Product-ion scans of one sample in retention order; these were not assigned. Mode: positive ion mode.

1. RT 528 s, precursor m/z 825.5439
pk 125.064 0.07
pk 203.189 0.06
pk 233.176 0.06
pk 307.266 0.26
pk 309.278 0.31
pk 323.260 0.06
pk 352.213 0.06
pk 463.277 0.07
pk 738.496 0.06
pk 821.472 0.06
pk 821.530 0.19
pk 821.607 0.14
pk 822.012 0.10
pk 822.578 0.18
pk 822.999 0.09
pk 823.509 0.17
pk 823.561 0.26
pk 825.544 1.00

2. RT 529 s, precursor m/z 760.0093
pk 101.061 0.10
pk 177.109 0.11
pk 283.254 0.12
pk 309.279 0.48
pk 310.286 0.10
pk 311.294 0.13
pk 321.179 0.11
pk 677.973 0.11
pk 756.533 0.13
pk 756.580 0.09
pk 756.639 0.11
pk 756.993 0.10
pk 757.492 0.50
pk 757.542 0.66
pk 757.630 0.09
pk 757.992 0.19
pk 758.494 0.61
pk 760.008 1.00

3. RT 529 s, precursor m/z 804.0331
pk 108.085 0.07
pk 133.098 0.11
pk 161.136 0.07
pk 283.263 0.17
pk 283.291 0.08
pk 307.266 0.18
pk 309.278 0.25
pk 323.237 0.09
pk 722.003 0.09
pk 724.466 0.07
pk 750.158 0.07
pk 800.045 0.07
pk 800.530 0.34
pk 800.635 0.12
pk 801.030 0.14
pk 801.545 0.33
pk 802.018 0.18
pk 804.027 1.00

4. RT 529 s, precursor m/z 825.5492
pk 101.056 0.09
pk 107.086 0.10
pk 309.275 0.16
pk 310.289 0.09
pk 737.510 0.07
pk 746.495 0.09
pk 821.521 0.10
pk 821.593 0.11
pk 822.039 0.11
pk 822.511 0.11
pk 822.573 0.08
pk 822.621 0.14
pk 823.040 0.07
pk 823.078 0.07
pk 823.548 0.21
pk 823.645 0.07
pk 824.036 0.15
pk 825.543 1.00

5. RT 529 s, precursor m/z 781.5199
pk 149.137 0.09
pk 177.104 0.09
pk 283.263 0.09
pk 307.262 0.11
pk 309.280 0.28
pk 311.297 0.12
pk 321.244 0.09
pk 547.374 0.10
pk 702.465 0.09
pk 777.527 0.13
pk 778.019 0.12
pk 778.497 0.11
pk 778.539 0.16
pk 779.012 0.18
pk 779.500 0.23
pk 779.554 0.18
pk 780.006 0.21
pk 781.520 1.00

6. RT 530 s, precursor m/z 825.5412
pk 236.149 0.08
pk 309.281 0.12
pk 323.282 0.06
pk 615.391 0.07
pk 737.988 0.10
pk 745.973 0.07
pk 791.002 0.10
pk 818.461 0.07
pk 821.604 0.14
pk 822.037 0.07
pk 822.529 0.12
pk 822.579 0.07
pk 822.627 0.12
pk 823.055 0.21
pk 823.526 0.16
pk 823.574 0.18
pk 823.621 0.13
pk 825.544 1.00

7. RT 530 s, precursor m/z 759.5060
pk 89.061 0.08
pk 262.187 0.08
pk 263.240 0.09
pk 283.262 0.24
pk 307.266 0.24
pk 308.264 0.10
pk 309.278 0.30
pk 311.301 0.08
pk 443.095 0.08
pk 728.800 0.08
pk 755.505 0.12
pk 756.002 0.08
pk 756.485 0.25
pk 756.563 0.15
pk 757.496 0.75
pk 757.870 0.10
pk 757.983 0.29
pk 759.504 1.00

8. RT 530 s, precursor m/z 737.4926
pk 109.099 0.10
pk 167.054 0.11
pk 239.098 0.17
pk 262.249 0.13
pk 283.263 0.19
pk 284.265 0.09
pk 299.061 0.28
pk 307.264 0.17
pk 309.279 0.39
pk 562.519 0.18
pk 724.570 0.09
pk 733.514 0.11
pk 734.518 0.11
pk 735.213 0.13
pk 735.487 0.41
pk 735.533 0.26
pk 735.985 0.48
pk 737.496 1.00

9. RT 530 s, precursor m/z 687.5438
pk 135.003 0.04
pk 138.064 0.04
pk 193.775 0.05
pk 275.194 0.04
pk 307.266 0.04
pk 403.253 0.04
pk 417.072 0.05
pk 429.262 0.04
pk 431.276 0.05
pk 547.345 0.05
pk 655.576 0.04
pk 684.082 0.05
pk 684.472 0.10
pk 684.526 0.08
pk 684.959 0.12
pk 685.436 0.12
pk 685.509 0.29
pk 687.540 1.00

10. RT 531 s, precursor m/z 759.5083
pk 117.095 0.07
pk 283.260 0.15
pk 307.264 0.18
pk 309.280 0.35
pk 434.364 0.06
pk 501.280 0.07
pk 740.016 0.06
pk 740.514 0.08
pk 748.504 0.08
pk 755.517 0.07
pk 755.553 0.08
pk 756.022 0.08
pk 756.554 0.06
pk 757.005 0.09
pk 757.524 0.34
pk 757.580 0.19
pk 757.997 0.13
pk 759.507 1.00

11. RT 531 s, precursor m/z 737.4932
pk 253.151 0.07
pk 262.251 0.14
pk 281.052 0.06
pk 283.263 0.13
pk 299.060 0.11
pk 309.285 0.15
pk 310.286 0.07
pk 391.222 0.06
pk 503.103 0.10
pk 537.366 0.06
pk 544.512 0.06
pk 562.533 0.11
pk 657.455 0.07
pk 734.986 0.06
pk 735.477 0.31
pk 735.538 0.21
pk 735.986 0.38
pk 737.491 1.00

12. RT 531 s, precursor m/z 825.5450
pk 101.059 0.16
pk 155.141 0.07
pk 233.173 0.07
pk 239.171 0.07
pk 307.260 0.09
pk 309.274 0.38
pk 367.366 0.07
pk 737.997 0.16
pk 738.487 0.10
pk 788.038 0.07
pk 821.509 0.10
pk 822.045 0.14
pk 822.102 0.07
pk 822.547 0.10
pk 823.033 0.19
pk 823.581 0.32
pk 824.016 0.08
pk 825.546 1.00

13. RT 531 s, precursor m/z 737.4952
pk 167.054 0.08
pk 239.093 0.08
pk 262.253 0.36
pk 280.264 0.09
pk 283.262 0.11
pk 299.059 0.14
pk 307.264 0.21
pk 309.276 0.09
pk 562.523 0.10
pk 724.577 0.10
pk 733.577 0.08
pk 734.005 0.10
pk 734.968 0.08
pk 735.014 0.10
pk 735.480 0.29
pk 735.565 0.09
pk 735.980 0.25
pk 737.495 1.00

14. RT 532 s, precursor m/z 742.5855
pk 225.043 0.17
pk 262.252 1.00
pk 263.255 0.35
pk 281.049 0.17
pk 299.064 0.44
pk 307.271 0.27
pk 309.280 0.59
pk 430.085 0.20
pk 504.113 0.24
pk 545.515 0.18
pk 562.519 0.42
pk 563.529 0.25
pk 724.577 0.49
pk 738.980 0.27
pk 739.499 0.23
pk 739.563 0.27
pk 740.492 0.27
pk 740.539 0.17

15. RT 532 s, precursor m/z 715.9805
pk 148.128 0.12
pk 177.110 0.13
pk 265.253 0.12
pk 283.262 0.37
pk 309.283 0.45
pk 310.282 0.10
pk 311.296 0.18
pk 339.335 0.11
pk 355.244 0.10
pk 461.721 0.10
pk 554.374 0.12
pk 633.930 0.09
pk 713.005 0.12
pk 713.460 0.37
pk 713.971 0.28
pk 714.095 0.13
pk 714.467 0.28
pk 715.981 1.00

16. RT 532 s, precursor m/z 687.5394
pk 134.093 0.07
pk 145.063 0.09
pk 165.128 0.09
pk 243.120 0.07
pk 307.266 0.11
pk 309.278 0.09
pk 368.210 0.07
pk 375.725 0.06
pk 403.239 0.07
pk 429.269 0.07
pk 557.739 0.09
pk 599.391 0.07
pk 683.504 0.09
pk 684.400 0.17
pk 684.487 0.19
pk 685.521 0.47
pk 685.943 0.07
pk 687.540 1.00

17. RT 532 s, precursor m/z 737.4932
pk 133.086 0.05
pk 262.254 0.11
pk 307.267 0.19
pk 309.276 0.23
pk 310.287 0.05
pk 355.071 0.05
pk 386.777 0.05
pk 503.113 0.04
pk 515.908 0.05
pk 519.512 0.04
pk 718.489 0.04
pk 724.570 0.09
pk 734.510 0.07
pk 735.005 0.06
pk 735.484 0.16
pk 735.592 0.06
pk 735.976 0.09
pk 737.491 1.00

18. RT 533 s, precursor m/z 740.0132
pk 180.101 0.04
pk 262.253 0.21
pk 283.253 0.05
pk 299.060 0.05
pk 307.262 0.09
pk 309.282 0.15
pk 310.292 0.06
pk 544.507 0.06
pk 562.528 0.14
pk 658.336 0.04
pk 693.458 0.04
pk 724.572 0.27
pk 736.480 0.12
pk 736.985 0.07
pk 737.491 1.00
pk 737.995 0.55
pk 738.148 0.04
pk 738.495 0.47

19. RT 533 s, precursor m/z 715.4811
pk 109.099 0.07
pk 133.085 0.10
pk 133.099 0.09
pk 228.173 0.06
pk 239.148 0.09
pk 244.168 0.06
pk 245.222 0.06
pk 284.280 0.07
pk 307.262 0.13
pk 308.261 0.06
pk 309.284 0.43
pk 636.099 0.07
pk 711.975 0.13
pk 712.485 0.12
pk 712.989 0.14
pk 713.467 0.33
pk 713.956 0.21
pk 715.478 1.00

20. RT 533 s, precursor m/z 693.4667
pk 87.044 0.11
pk 139.076 0.14
pk 227.149 0.10
pk 266.253 0.13
pk 283.274 0.17
pk 307.264 0.22
pk 309.281 0.42
pk 524.283 0.11
pk 572.280 0.12
pk 672.390 0.11
pk 677.474 0.13
pk 681.436 0.16
pk 689.533 0.11
pk 690.460 0.19
pk 690.509 0.26
pk 691.475 0.49
pk 691.953 0.22
pk 693.469 1.00

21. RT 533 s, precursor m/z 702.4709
pk 126.086 0.07
pk 177.108 0.13
pk 195.148 0.11
pk 283.264 0.13
pk 307.267 0.16
pk 308.280 0.08
pk 309.277 0.31
pk 581.324 0.09
pk 673.925 0.08
pk 698.478 0.12
pk 698.986 0.30
pk 699.405 0.12
pk 699.480 0.16
pk 699.541 0.18
pk 699.976 0.13
pk 700.467 0.42
pk 700.969 0.13
pk 702.477 1.00

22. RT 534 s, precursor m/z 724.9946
pk 233.173 0.17
pk 265.158 0.12
pk 269.189 0.17
pk 283.254 0.15
pk 308.260 0.12
pk 309.193 0.20
pk 309.279 0.36
pk 464.821 0.15
pk 467.278 0.14
pk 583.433 0.13
pk 721.435 0.20
pk 721.474 0.29
pk 721.506 0.30
pk 722.105 0.18
pk 722.496 0.34
pk 723.007 0.22
pk 723.473 0.78
pk 724.987 1.00

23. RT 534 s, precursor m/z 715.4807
pk 117.087 0.04
pk 263.240 0.06
pk 307.265 0.12
pk 309.279 0.17
pk 310.282 0.18
pk 379.255 0.04
pk 411.204 0.04
pk 711.474 0.05
pk 711.982 0.05
pk 712.476 0.06
pk 712.963 0.05
pk 713.002 0.06
pk 713.453 0.14
pk 713.488 0.15
pk 713.535 0.10
pk 713.835 0.04
pk 713.960 0.09
pk 715.476 1.00

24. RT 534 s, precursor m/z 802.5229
pk 101.059 0.14
pk 201.114 0.21
pk 259.147 0.12
pk 307.267 0.13
pk 309.280 0.35
pk 311.295 0.15
pk 622.400 0.13
pk 714.973 0.14
pk 781.603 0.12
pk 798.537 0.28
pk 798.596 0.27
pk 798.992 0.19
pk 799.036 0.27
pk 799.519 0.27
pk 799.559 0.26
pk 799.620 0.27
pk 800.533 0.40
pk 802.528 1.00

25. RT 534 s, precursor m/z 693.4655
pk 83.081 0.10
pk 124.125 0.08
pk 133.086 0.08
pk 175.136 0.11
pk 241.163 0.07
pk 283.266 0.26
pk 307.266 0.09
pk 309.285 0.17
pk 335.237 0.07
pk 387.275 0.09
pk 398.274 0.07
pk 405.233 0.08
pk 657.427 0.10
pk 673.477 0.13
pk 690.472 0.12
pk 690.960 0.09
pk 691.460 0.40
pk 693.469 1.00

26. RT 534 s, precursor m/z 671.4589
pk 85.102 0.16
pk 112.087 0.16
pk 215.158 0.19
pk 273.141 0.19
pk 283.263 0.66
pk 284.271 0.22
pk 307.270 0.17
pk 309.273 0.49
pk 441.287 0.17
pk 563.433 0.18
pk 659.592 0.19
pk 667.974 0.17
pk 668.330 0.17
pk 668.463 0.44
pk 668.907 0.29
pk 669.447 1.00
pk 669.535 0.40
pk 669.941 0.52

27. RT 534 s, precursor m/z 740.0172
pk 125.097 0.04
pk 262.250 0.05
pk 283.253 0.08
pk 307.258 0.03
pk 309.281 0.11
pk 459.326 0.04
pk 511.320 0.03
pk 544.528 0.04
pk 658.453 0.04
pk 724.573 0.05
pk 736.489 0.11
pk 736.946 0.03
pk 736.994 0.05
pk 737.276 0.04
pk 737.489 1.00
pk 737.996 1.00
pk 738.212 0.03
pk 738.491 0.65

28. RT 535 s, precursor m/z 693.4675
pk 151.147 0.05
pk 231.940 0.06
pk 281.248 0.05
pk 284.268 0.10
pk 285.279 0.05
pk 307.261 0.25
pk 309.278 0.17
pk 311.292 0.06
pk 445.538 0.06
pk 657.438 0.06
pk 686.770 0.05
pk 689.969 0.09
pk 690.490 0.11
pk 690.573 0.09
pk 691.446 0.30
pk 691.506 0.20
pk 691.951 0.07
pk 693.464 1.00

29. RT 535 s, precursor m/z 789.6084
pk 184.076 0.10
pk 323.262 0.11
pk 325.269 0.08
pk 624.585 0.06
pk 702.477 0.08
pk 706.483 0.07
pk 711.955 0.07
pk 785.502 0.10
pk 785.554 0.12
pk 786.503 0.08
pk 786.582 0.07
pk 786.623 0.07
pk 786.848 0.08
pk 787.013 0.09
pk 787.506 0.17
pk 787.586 0.39
pk 788.023 0.10
pk 789.607 1.00

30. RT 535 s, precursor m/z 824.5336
pk 283.261 0.16
pk 309.276 0.27
pk 311.302 0.15
pk 321.244 0.23
pk 323.261 0.13
pk 737.492 0.55
pk 737.988 0.54
pk 738.489 0.29
pk 738.985 0.17
pk 789.552 0.15
pk 820.549 0.24
pk 820.615 0.20
pk 821.012 0.21
pk 821.624 0.13
pk 822.052 0.18
pk 822.545 0.19
pk 823.013 0.28
pk 824.536 1.00

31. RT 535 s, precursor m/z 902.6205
pk 307.258 0.16
pk 310.282 0.18
pk 543.658 0.09
pk 737.488 0.18
pk 813.536 0.09
pk 823.022 0.14
pk 824.537 0.14
pk 825.026 0.17
pk 845.118 0.13
pk 898.575 0.14
pk 898.639 0.21
pk 899.099 0.17
pk 899.579 0.25
pk 900.580 0.26
pk 900.633 0.18
pk 900.698 0.19
pk 901.073 0.13
pk 902.626 1.00

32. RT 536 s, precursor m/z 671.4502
pk 89.062 0.08
pk 101.059 0.07
pk 119.084 0.10
pk 133.082 0.10
pk 159.973 0.07
pk 175.132 0.15
pk 270.715 0.09
pk 307.268 0.17
pk 309.276 0.15
pk 323.259 0.10
pk 350.239 0.07
pk 651.597 0.09
pk 655.829 0.10
pk 668.512 0.08
pk 669.477 0.34
pk 669.520 0.24
pk 669.937 0.18
pk 671.455 1.00

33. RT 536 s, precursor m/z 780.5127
pk 307.263 0.23
pk 309.275 0.11
pk 310.299 0.09
pk 311.298 0.10
pk 323.260 0.10
pk 413.887 0.08
pk 693.466 0.15
pk 699.483 0.11
pk 701.478 0.09
pk 702.476 0.08
pk 777.021 0.10
pk 777.464 0.11
pk 777.527 0.29
pk 777.611 0.14
pk 778.035 0.17
pk 778.508 0.23
pk 779.003 0.12
pk 780.508 1.00

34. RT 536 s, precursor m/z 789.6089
pk 277.045 0.04
pk 283.268 0.06
pk 309.281 0.05
pk 311.294 0.06
pk 341.254 0.09
pk 363.193 0.05
pk 455.339 0.05
pk 702.476 0.09
pk 785.508 0.08
pk 785.561 0.06
pk 785.580 0.07
pk 786.021 0.08
pk 786.527 0.13
pk 787.005 0.09
pk 787.513 0.16
pk 787.599 0.18
pk 788.018 0.13
pk 789.611 1.00

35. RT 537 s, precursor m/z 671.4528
pk 105.072 0.08
pk 117.094 0.12
pk 171.053 0.09
pk 173.118 0.10
pk 217.128 0.10
pk 265.255 0.09
pk 266.264 0.10
pk 283.268 0.40
pk 307.263 0.11
pk 309.281 0.28
pk 310.281 0.10
pk 668.465 0.24
pk 668.529 0.09
pk 668.738 0.15
pk 669.449 0.44
pk 669.495 0.16
pk 669.938 0.33
pk 671.455 1.00

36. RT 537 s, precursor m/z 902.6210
pk 117.089 0.04
pk 293.214 0.04
pk 309.284 0.05
pk 429.277 0.04
pk 825.041 0.04
pk 829.753 0.05
pk 877.547 0.05
pk 888.043 0.04
pk 898.586 0.12
pk 899.067 0.05
pk 899.599 0.10
pk 899.678 0.11
pk 899.727 0.06
pk 900.124 0.10
pk 900.529 0.04
pk 900.620 0.14
pk 901.079 0.15
pk 902.623 1.00

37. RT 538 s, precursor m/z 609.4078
pk 87.045 0.07
pk 95.082 0.08
pk 133.102 0.07
pk 149.108 0.07
pk 154.053 0.09
pk 239.087 0.07
pk 278.263 0.08
pk 342.740 0.08
pk 423.196 0.09
pk 426.271 0.07
pk 469.196 0.08
pk 480.194 0.08
pk 588.536 0.12
pk 589.893 0.09
pk 606.430 0.08
pk 607.396 0.20
pk 607.536 0.11
pk 609.412 1.00

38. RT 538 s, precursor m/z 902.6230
pk 283.263 0.09
pk 309.280 0.17
pk 311.282 0.08
pk 737.503 0.05
pk 803.021 0.06
pk 814.513 0.07
pk 816.535 0.05
pk 821.549 0.06
pk 823.561 0.05
pk 898.566 0.06
pk 899.152 0.08
pk 899.573 0.09
pk 899.663 0.17
pk 900.118 0.09
pk 900.589 0.12
pk 900.672 0.12
pk 901.061 0.07
pk 902.622 1.00

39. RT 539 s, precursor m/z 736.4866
pk 83.075 0.09
pk 140.095 0.09
pk 150.056 0.09
pk 150.150 0.08
pk 177.118 0.12
pk 283.268 0.12
pk 295.210 0.10
pk 307.260 0.12
pk 309.280 0.16
pk 310.285 0.09
pk 318.218 0.09
pk 644.455 0.09
pk 722.250 0.10
pk 733.504 0.09
pk 733.566 0.11
pk 734.513 0.23
pk 734.910 0.13
pk 736.491 1.00

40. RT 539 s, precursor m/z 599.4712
pk 98.981 0.04
pk 123.094 0.04
pk 173.138 0.04
pk 186.126 0.04
pk 215.153 0.04
pk 227.144 0.04
pk 231.156 0.06
pk 253.050 0.06
pk 275.273 0.04
pk 302.215 0.07
pk 353.312 0.04
pk 364.175 0.04
pk 411.360 1.00
pk 412.364 0.30
pk 525.346 0.04
pk 557.541 0.04
pk 596.426 0.06
pk 597.417 0.04

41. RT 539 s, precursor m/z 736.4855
pk 241.189 0.06
pk 283.263 0.12
pk 309.282 0.11
pk 310.290 0.11
pk 311.292 0.11
pk 323.257 0.14
pk 433.295 0.06
pk 505.367 0.06
pk 717.496 0.07
pk 718.451 0.06
pk 727.575 0.06
pk 733.012 0.08
pk 733.310 0.13
pk 733.475 0.11
pk 733.513 0.09
pk 734.492 0.10
pk 734.545 0.07
pk 736.486 1.00

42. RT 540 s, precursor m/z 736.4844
pk 177.124 0.07
pk 221.138 0.05
pk 237.108 0.05
pk 269.300 0.05
pk 279.229 0.05
pk 291.151 0.05
pk 307.267 0.08
pk 309.275 0.07
pk 429.335 0.05
pk 459.336 0.06
pk 683.768 0.05
pk 705.462 0.05
pk 712.594 0.05
pk 733.529 0.21
pk 734.003 0.19
pk 734.495 0.13
pk 734.596 0.06
pk 736.486 1.00

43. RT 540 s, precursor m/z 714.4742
pk 132.109 0.05
pk 157.090 0.05
pk 280.230 0.06
pk 305.140 0.06
pk 307.259 0.09
pk 309.275 0.12
pk 311.303 0.07
pk 323.272 0.14
pk 335.182 0.05
pk 437.290 0.08
pk 573.374 0.06
pk 711.466 0.08
pk 711.507 0.16
pk 711.567 0.10
pk 712.479 0.09
pk 712.805 0.07
pk 712.938 0.07
pk 714.468 1.00

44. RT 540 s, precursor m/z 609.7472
pk 94.071 0.13
pk 111.079 0.11
pk 213.047 0.11
pk 242.894 0.12
pk 309.277 0.25
pk 310.315 0.14
pk 387.236 0.12
pk 459.476 0.13
pk 586.890 0.12
pk 588.535 0.21
pk 606.419 0.20
pk 606.901 0.13
pk 607.416 0.23
pk 607.523 0.13
pk 607.904 0.22
pk 607.953 0.13
pk 608.168 0.22
pk 609.749 1.00

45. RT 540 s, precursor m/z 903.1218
pk 117.089 0.06
pk 222.134 0.04
pk 245.171 0.05
pk 309.280 0.07
pk 329.194 0.05
pk 712.441 0.04
pk 898.078 0.06
pk 898.152 0.05
pk 899.607 0.07
pk 899.686 0.07
pk 899.942 0.05
pk 900.078 0.09
pk 900.149 0.10
pk 900.569 0.10
pk 900.613 0.09
pk 901.090 0.08
pk 901.610 0.23
pk 903.125 1.00

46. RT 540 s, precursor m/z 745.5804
pk 309.279 0.08
pk 311.297 0.07
pk 581.400 0.07
pk 611.116 0.06
pk 653.841 0.06
pk 684.976 0.07
pk 688.070 0.06
pk 714.972 0.08
pk 715.976 0.06
pk 739.039 0.06
pk 741.467 0.06
pk 741.983 0.06
pk 742.208 0.06
pk 742.467 0.06
pk 743.362 0.06
pk 743.559 0.32
pk 743.989 0.10
pk 745.582 1.00

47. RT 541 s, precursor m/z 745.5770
pk 117.091 0.03
pk 149.098 0.03
pk 309.276 0.06
pk 311.294 0.05
pk 350.308 0.03
pk 551.268 0.03
pk 582.833 0.03
pk 624.891 0.03
pk 662.713 0.03
pk 741.978 0.05
pk 742.068 0.03
pk 742.474 0.09
pk 742.542 0.04
pk 742.622 0.06
pk 743.016 0.06
pk 743.569 0.22
pk 743.990 0.10
pk 745.582 1.00

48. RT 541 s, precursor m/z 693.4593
pk 109.103 0.08
pk 175.134 0.08
pk 190.894 0.09
pk 245.219 0.07
pk 283.275 0.09
pk 309.280 0.29
pk 310.281 0.12
pk 379.127 0.08
pk 403.223 0.08
pk 458.299 0.07
pk 616.712 0.07
pk 689.960 0.11
pk 690.513 0.08
pk 690.978 0.14
pk 691.458 0.15
pk 691.500 0.29
pk 691.558 0.20
pk 693.466 1.00

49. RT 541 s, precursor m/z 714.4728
pk 96.097 0.10
pk 119.087 0.15
pk 177.125 0.10
pk 309.279 0.19
pk 323.227 0.10
pk 571.367 0.11
pk 582.909 0.10
pk 658.446 0.11
pk 710.988 0.24
pk 711.433 0.15
pk 711.509 0.37
pk 711.819 0.13
pk 712.410 0.11
pk 712.447 0.10
pk 712.546 0.16
pk 712.804 0.11
pk 712.939 0.10
pk 714.469 1.00

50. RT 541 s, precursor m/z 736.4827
pk 138.092 0.09
pk 213.109 0.11
pk 244.785 0.09
pk 307.272 0.12
pk 309.268 0.16
pk 322.223 0.08
pk 323.261 0.21
pk 527.327 0.11
pk 732.795 0.08
pk 732.973 0.09
pk 733.035 0.08
pk 733.482 0.19
pk 734.011 0.16
pk 734.462 0.24
pk 734.507 0.17
pk 734.780 0.10
pk 734.977 0.09
pk 736.482 1.00

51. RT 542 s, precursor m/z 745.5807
pk 151.114 0.07
pk 175.129 0.04
pk 203.018 0.03
pk 211.139 0.04
pk 244.170 0.06
pk 253.152 0.03
pk 279.236 0.04
pk 309.285 0.08
pk 372.767 0.04
pk 452.240 0.04
pk 529.333 0.04
pk 574.406 0.05
pk 648.949 0.04
pk 698.009 0.04
pk 730.810 0.04
pk 742.516 0.07
pk 743.564 0.19
pk 745.580 1.00

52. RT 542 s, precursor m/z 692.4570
pk 125.096 0.11
pk 169.104 0.10
pk 190.905 0.26
pk 194.089 0.12
pk 245.227 0.10
pk 259.198 0.11
pk 298.135 0.11
pk 309.289 0.16
pk 311.286 0.10
pk 479.967 0.12
pk 676.652 0.13
pk 689.450 0.19
pk 689.500 0.13
pk 690.115 0.11
pk 690.450 0.11
pk 690.514 0.12
pk 690.552 0.27
pk 692.458 1.00

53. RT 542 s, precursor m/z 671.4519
pk 79.067 0.08
pk 147.114 0.06
pk 147.132 0.06
pk 149.134 0.06
pk 176.115 0.06
pk 241.198 0.07
pk 307.256 0.08
pk 309.280 0.22
pk 415.185 0.06
pk 467.206 0.06
pk 526.376 0.06
pk 618.406 0.06
pk 635.237 0.06
pk 668.077 0.06
pk 668.414 0.11
pk 668.494 0.06
pk 669.473 0.13
pk 671.453 1.00

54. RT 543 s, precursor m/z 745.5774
pk 133.086 0.06
pk 149.096 0.04
pk 160.090 0.05
pk 229.145 0.05
pk 283.262 0.05
pk 309.282 0.09
pk 347.173 0.06
pk 491.311 0.05
pk 645.465 0.04
pk 692.454 0.05
pk 742.131 0.05
pk 742.250 0.05
pk 742.475 0.09
pk 742.983 0.05
pk 743.480 0.13
pk 743.552 0.14
pk 743.965 0.05
pk 745.580 1.00

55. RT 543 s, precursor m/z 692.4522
pk 149.136 0.13
pk 279.232 0.14
pk 307.261 0.19
pk 309.280 0.74
pk 310.282 0.24
pk 311.290 0.19
pk 323.270 0.12
pk 433.250 0.18
pk 469.315 0.13
pk 487.316 0.13
pk 488.366 0.15
pk 624.720 0.14
pk 688.450 0.13
pk 688.510 0.21
pk 689.449 0.21
pk 689.509 0.29
pk 690.473 0.16
pk 692.460 1.00

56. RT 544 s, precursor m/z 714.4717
pk 117.094 0.10
pk 147.122 0.08
pk 209.079 0.06
pk 307.257 0.08
pk 309.280 0.21
pk 311.298 0.09
pk 379.174 0.08
pk 487.321 0.06
pk 547.641 0.06
pk 695.526 0.06
pk 698.050 0.08
pk 711.409 0.08
pk 711.495 0.13
pk 711.563 0.09
pk 712.136 0.07
pk 712.489 0.11
pk 712.560 0.08
pk 714.470 1.00

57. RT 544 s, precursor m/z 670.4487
pk 89.066 0.13
pk 124.044 0.12
pk 149.113 0.12
pk 153.105 0.12
pk 161.096 0.12
pk 175.000 0.14
pk 243.178 0.15
pk 309.281 0.30
pk 311.316 0.16
pk 401.228 0.26
pk 667.454 0.28
pk 667.488 0.27
pk 667.544 0.17
pk 667.609 0.12
pk 667.964 0.16
pk 668.414 0.17
pk 668.465 0.24
pk 670.440 1.00

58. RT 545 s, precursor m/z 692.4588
pk 87.046 0.13
pk 117.087 0.20
pk 190.902 0.17
pk 308.221 0.11
pk 309.276 0.24
pk 310.285 0.14
pk 311.292 0.11
pk 323.257 0.13
pk 406.229 0.15
pk 525.315 0.12
pk 527.126 0.12
pk 676.609 0.12
pk 689.494 0.24
pk 689.539 0.16
pk 689.953 0.14
pk 690.496 0.23
pk 690.524 0.28
pk 692.456 1.00

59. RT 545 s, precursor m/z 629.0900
pk 115.077 0.15
pk 161.092 0.16
pk 175.133 0.22
pk 184.890 0.16
pk 185.117 0.16
pk 190.900 0.33
pk 199.129 0.16
pk 228.130 0.16
pk 385.246 0.15
pk 411.369 0.23
pk 459.015 0.15
pk 583.406 0.15
pk 610.337 0.15
pk 626.430 0.39
pk 626.924 0.58
pk 627.362 0.19
pk 627.427 1.00
pk 629.089 0.91

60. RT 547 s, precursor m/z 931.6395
pk 250.168 0.07
pk 357.197 0.07
pk 400.763 0.07
pk 459.312 0.07
pk 747.496 0.07
pk 800.523 0.07
pk 844.057 0.12
pk 848.549 0.09
pk 849.092 0.08
pk 851.069 0.09
pk 870.536 0.06
pk 927.700 0.13
pk 928.635 0.16
pk 929.202 0.07
pk 929.313 0.08
pk 929.627 0.22
pk 929.658 0.23
pk 931.639 1.00

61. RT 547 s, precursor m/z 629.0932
pk 89.061 0.08
pk 173.075 0.05
pk 190.883 0.05
pk 213.089 0.07
pk 217.110 0.07
pk 296.198 0.08
pk 313.698 0.08
pk 323.313 0.05
pk 411.289 0.06
pk 466.282 0.05
pk 533.458 0.06
pk 540.428 0.06
pk 613.437 0.07
pk 625.401 0.06
pk 626.434 0.09
pk 626.913 0.13
pk 627.290 0.11
pk 629.094 1.00

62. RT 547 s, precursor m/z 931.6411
pk 311.300 0.13
pk 349.252 0.11
pk 500.286 0.14
pk 759.003 0.12
pk 789.504 0.13
pk 844.037 0.14
pk 847.043 0.18
pk 848.549 0.17
pk 849.576 0.12
pk 927.650 0.41
pk 928.046 0.13
pk 928.634 0.29
pk 929.088 0.14
pk 929.152 0.16
pk 929.417 0.14
pk 929.641 0.17
pk 930.108 0.13
pk 931.646 1.00

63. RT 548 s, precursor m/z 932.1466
pk 117.090 0.11
pk 177.112 0.07
pk 215.127 0.07
pk 309.283 0.18
pk 331.266 0.07
pk 477.273 0.07
pk 721.474 0.07
pk 844.561 0.08
pk 850.056 0.07
pk 864.476 0.07
pk 926.989 0.10
pk 928.528 0.07
pk 928.659 0.12
pk 929.584 0.13
pk 929.700 0.19
pk 930.089 0.08
pk 930.633 0.33
pk 932.150 1.00

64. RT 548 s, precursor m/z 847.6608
pk 283.265 0.15
pk 309.282 0.11
pk 311.294 0.16
pk 312.296 0.17
pk 648.455 0.11
pk 759.512 0.11
pk 795.504 0.12
pk 843.551 0.24
pk 843.611 0.18
pk 844.070 0.15
pk 844.546 0.26
pk 844.660 0.17
pk 845.054 0.14
pk 845.553 0.29
pk 845.619 0.28
pk 846.063 0.13
pk 846.125 0.11
pk 847.651 1.00

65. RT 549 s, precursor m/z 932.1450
pk 101.095 0.07
pk 311.290 0.09
pk 340.257 0.07
pk 684.464 0.08
pk 813.477 0.08
pk 846.065 0.07
pk 847.550 0.14
pk 848.549 0.12
pk 876.864 0.08
pk 920.633 0.07
pk 928.380 0.07
pk 928.531 0.09
pk 929.036 0.06
pk 929.147 0.07
pk 929.678 0.20
pk 930.166 0.11
pk 930.548 0.10
pk 932.140 1.00

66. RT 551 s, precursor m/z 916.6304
pk 156.100 0.14
pk 235.160 0.13
pk 378.309 0.16
pk 804.838 0.17
pk 862.537 0.16
pk 866.928 0.13
pk 877.539 0.13
pk 893.608 0.13
pk 912.582 0.16
pk 912.650 0.15
pk 913.134 0.20
pk 913.581 0.34
pk 913.648 0.17
pk 914.094 0.21
pk 914.589 0.29
pk 914.693 0.16
pk 915.103 0.27
pk 916.622 1.00

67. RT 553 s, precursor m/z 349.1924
pk 123.041 0.26
pk 182.161 0.42
pk 190.972 0.29
pk 235.055 0.25
pk 274.987 0.32
pk 282.267 0.31
pk 305.171 0.25
pk 339.293 0.38
pk 347.144 0.28
pk 347.174 1.00

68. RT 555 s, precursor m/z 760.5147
pk 108.085 0.12
pk 307.267 0.16
pk 311.292 0.19
pk 475.306 0.22
pk 605.492 0.12
pk 646.441 0.12
pk 677.423 0.13
pk 680.487 0.13
pk 741.510 0.13
pk 756.527 0.14
pk 757.029 0.75
pk 757.122 0.15
pk 757.517 0.27
pk 758.005 0.28
pk 758.044 0.14
pk 758.499 0.21
pk 759.001 0.20
pk 760.510 1.00

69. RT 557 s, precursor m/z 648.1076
pk 135.081 0.07
pk 158.970 0.07
pk 225.115 0.08
pk 233.189 0.07
pk 253.845 0.08
pk 283.260 0.07
pk 323.196 0.09
pk 389.267 0.15
pk 590.065 0.07
pk 644.447 0.18
pk 645.109 0.11
pk 645.362 0.10
pk 645.457 0.19
pk 645.537 0.07
pk 645.914 0.08
pk 645.958 0.19
pk 646.462 0.15
pk 648.105 1.00

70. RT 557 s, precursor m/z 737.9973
pk 117.096 0.17
pk 213.115 0.08
pk 284.266 0.07
pk 301.072 0.08
pk 307.260 0.13
pk 308.270 0.08
pk 310.300 0.07
pk 339.329 0.09
pk 377.947 0.07
pk 432.995 0.07
pk 683.136 0.07
pk 734.516 0.09
pk 734.893 0.09
pk 735.003 0.24
pk 735.513 0.18
pk 736.028 0.10
pk 736.485 0.19
pk 737.993 1.00

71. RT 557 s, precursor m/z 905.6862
pk 262.195 0.08
pk 309.272 0.14
pk 311.291 0.08
pk 365.249 0.11
pk 390.270 0.09
pk 611.417 0.09
pk 792.521 0.11
pk 826.541 0.10
pk 853.875 0.09
pk 895.244 0.08
pk 899.961 0.08
pk 901.579 0.13
pk 901.652 0.13
pk 902.116 0.14
pk 902.627 0.08
pk 903.084 0.08
pk 903.667 0.20
pk 905.688 1.00

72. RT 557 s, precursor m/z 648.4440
pk 117.096 0.19
pk 186.120 0.11
pk 195.152 0.15
pk 215.141 0.13
pk 238.122 0.11
pk 239.232 0.11
pk 298.209 0.10
pk 309.066 0.10
pk 366.351 0.13
pk 480.148 0.11
pk 576.144 0.11
pk 611.230 0.11
pk 628.728 0.10
pk 645.357 0.12
pk 645.489 0.45
pk 646.114 0.11
pk 646.779 0.16
pk 648.443 1.00

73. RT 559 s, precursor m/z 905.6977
pk 117.091 0.11
pk 238.821 0.09
pk 311.300 0.10
pk 417.235 0.09
pk 591.423 0.09
pk 619.381 0.09
pk 739.530 0.09
pk 832.972 0.09
pk 849.561 0.09
pk 901.594 0.15
pk 902.089 0.12
pk 902.569 0.11
pk 902.637 0.09
pk 903.063 0.12
pk 903.582 0.10
pk 903.674 0.30
pk 903.745 0.11
pk 905.687 1.00

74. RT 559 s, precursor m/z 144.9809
pk 114.955 0.05
pk 121.965 1.00
pk 131.961 0.39
pk 133.977 0.05
pk 144.983 0.26
